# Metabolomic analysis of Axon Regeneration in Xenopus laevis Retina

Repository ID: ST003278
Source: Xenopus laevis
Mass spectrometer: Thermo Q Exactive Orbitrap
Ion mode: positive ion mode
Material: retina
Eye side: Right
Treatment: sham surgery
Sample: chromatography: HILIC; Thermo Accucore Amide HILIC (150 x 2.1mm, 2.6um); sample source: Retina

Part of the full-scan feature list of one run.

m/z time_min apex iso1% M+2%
87.7148 0.76 1.7e5 - -
111.0917 0.76 1.5e5 - -
633.2957 0.76 1.5e5 - -
121.0162 0.76 1.5e5 - -
789.4242 0.76 1.4e5 - -
87.7109 0.76 1.2e5 - -
546.3979 0.76 1.2e5 - -
87.7171 0.76 1.2e5 - -
789.4528 0.76 1.2e5 - -
123.0790 0.76 1.2e5 - -
669.4165 0.76 1.2e5 - -
100.1123 0.76 1.1e5 - -
421.3158 0.80 9.3e5 25 -
296.2938 0.80 1.4e5 - -
444.3071 0.80 1.2e5 - -
394.3514 0.80 1.2e5 - -
432.2754 0.81 1.0e6 23 -
393.2847 0.81 9.0e5 26 -
430.2423 0.81 7.5e5 19 71
453.1660 0.81 6.1e5 - -
349.1821 0.81 5.7e5 13 -
460.2678 0.81 5.7e5 27 -
305.1560 0.81 5.3e5 - -
429.3714 0.81 5.1e5 37 -
393.2082 0.81 4.8e5 - -
398.2401 0.81 4.5e5 21 -
299.1203 0.81 4.4e5 - -
203.1749 0.81 4.3e5 - -
457.2757 0.81 4.3e5 22 -
233.2006 0.81 4.2e5 - -
437.1922 0.81 4.1e5 21 -
483.1640 0.81 4.0e5 35 -
493.3121 0.81 3.8e5 29 -
263.0881 0.81 3.7e5 - -
434.3113 0.81 3.4e5 19 -
527.2731 0.81 3.3e5 37 21
301.2152 0.81 3.2e5 - -
476.3050 0.81 3.2e5 25 -
452.3203 0.81 3.1e5 22 -
119.1178 0.81 3.1e5 - -
